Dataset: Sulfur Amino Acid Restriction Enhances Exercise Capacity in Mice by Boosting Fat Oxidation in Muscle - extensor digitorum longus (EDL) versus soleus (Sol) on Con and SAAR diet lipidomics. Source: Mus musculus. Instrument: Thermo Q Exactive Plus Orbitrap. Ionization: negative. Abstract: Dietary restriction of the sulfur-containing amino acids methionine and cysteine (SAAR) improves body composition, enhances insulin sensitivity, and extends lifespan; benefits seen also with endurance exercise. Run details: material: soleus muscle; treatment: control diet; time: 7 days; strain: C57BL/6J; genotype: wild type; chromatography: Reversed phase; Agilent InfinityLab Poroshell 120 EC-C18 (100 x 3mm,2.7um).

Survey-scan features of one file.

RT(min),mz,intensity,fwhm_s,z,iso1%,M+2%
5.57,433.208,1.6e6,17,-,-,-
5.57,292.025,1.0e6,24,1,10,-
5.59,232.975,1.6e6,32,-,-,-
5.62,257.819,3.2e6,44,-,-,-
5.62,219.846,1.5e6,42,-,-,-
5.64,259.816,1.1e6,42,-,-,-
5.69,509.261,1.1e6,23,-,-,-
5.71,255.822,3.2e6,44,-,-,-
5.90,527.227,1.1e6,29,-,-,-
5.94,491.250,2.5e6,27,1,27,-
5.97,215.129,1.4e6,15,1,11,-
6.01,477.234,4.7e6,22,1,25,5
6.06,242.176,2.7e6,11,1,15,-
6.06,435.203,9.8e5,39,-,-,-
6.18,313.145,3.1e6,15,1,22,-
6.18,268.192,9.8e5,14,1,18,-
6.22,803.392,2.5e6,13,1,41,12
6.22,447.224,1.4e6,24,1,24,-
6.25,655.319,1.1e7,14,1,32,9
6.25,729.356,5.9e6,13,1,35,10
6.25,765.332,1.2e6,11,1,38,45
6.27,691.295,2.9e6,11,1,34,34
6.27,718.314,1.3e6,13,1,35,-
6.29,581.282,1.9e7,13,1,29,7
6.29,329.176,7.7e6,10,1,20,-
6.29,617.259,5.0e6,11,1,27,33
6.29,299.187,2.4e6,14,1,19,-
6.29,644.278,2.2e6,13,1,32,-
6.29,297.171,1.7e6,17,1,20,-
6.32,787.397,1.7e6,14,1,42,-
6.34,567.267,6.6e6,13,1,27,9
6.36,213.150,2.1e7,11,1,14,-
6.36,507.245,9.4e6,13,1,27,4
6.36,543.222,4.6e6,13,1,27,32
6.36,713.361,3.4e6,15,1,37,11
6.36,570.241,2.5e6,13,1,24,-
6.39,565.287,6.7e6,19,1,30,-
6.39,639.324,5.9e6,15,1,31,9
6.39,449.203,3.7e6,14,1,20,-
6.39,601.264,2.0e6,18,1,30,32
6.39,675.301,1.8e6,14,1,34,37
6.39,461.204,1.3e6,15,1,23,-
6.39,628.283,1.0e6,19,1,35,-
6.41,229.145,1.4e6,15,1,18,-
6.43,345.171,4.6e6,11,1,22,-
6.43,373.187,1.9e6,14,1,22,-
6.43,269.140,1.2e6,13,-,-,-
6.43,493.266,9.8e5,28,1,29,-
6.46,697.366,1.5e6,21,1,38,-
6.48,493.229,3.1e7,10,1,24,6
6.48,469.185,4.1e6,10,1,24,30
6.48,491.250,3.6e6,17,1,23,-
6.48,551.271,2.3e6,14,1,27,-
6.48,623.329,1.9e6,29,1,34,13
6.48,527.227,1.8e6,14,1,24,30
6.48,547.276,1.1e6,53,-,-,-
6.48,215.165,1.0e6,17,-,-,-
6.48,496.204,1.0e6,10,-,-,-
6.50,271.192,1.2e6,29,1,18,-
6.50,535.277,1.1e6,20,-,-,-
6.52,209.155,5.9e6,10,1,14,-
6.55,253.145,2.7e6,11,1,17,-
6.55,549.292,2.0e6,32,1,30,-
6.57,843.424,1.2e6,18,1,40,-
6.57,533.261,1.0e6,32,-,-,-
6.59,475.256,1.0e6,64,1,29,-
6.62,281.176,1.7e6,15,1,16,-
6.62,769.388,1.6e6,20,1,42,-
6.64,227.166,5.3e6,13,1,14,-
6.69,477.234,3.4e6,11,1,22,-
6.69,307.156,2.0e6,17,1,20,-
6.69,695.351,1.9e6,18,1,38,-
6.69,269.176,1.6e6,32,1,16,-
6.69,327.218,1.1e6,47,1,24,-
6.69,591.303,1.0e6,46,1,31,-
6.73,681.335,1.5e6,17,1,36,16
6.73,349.202,1.3e6,49,1,21,-
6.76,243.160,4.3e6,11,1,14,-
6.76,369.192,2.0e6,10,1,22,-
6.76,623.293,1.2e6,21,1,33,-
6.76,679.356,1.1e6,40,1,33,-
6.78,283.192,5.8e6,13,1,17,-
6.78,223.029,3.8e6,11,-,-,-
6.78,477.250,1.4e6,29,1,29,-
6.78,239.060,1.0e6,11,-,-,-
6.80,621.314,1.3e6,21,1,34,-
6.83,309.171,1.2e7,11,1,20,2
6.83,321.208,2.5e6,10,1,20,-
6.83,225.150,1.7e6,13,1,14,-
6.83,277.181,1.1e6,10,1,18,-
6.87,271.134,3.2e6,10,1,19,-
6.90,339.182,2.7e6,11,1,20,-
6.90,359.187,2.4e6,10,1,23,-
6.90,267.197,2.4e6,11,1,18,-
6.90,351.218,1.6e6,21,1,22,-
6.92,223.134,3.1e6,11,1,13,-
6.92,607.298,2.4e6,15,1,31,-
6.92,297.207,1.5e6,15,1,18,-
6.94,211.134,2.6e6,11,1,15,-
6.97,251.166,1.4e6,13,1,18,-
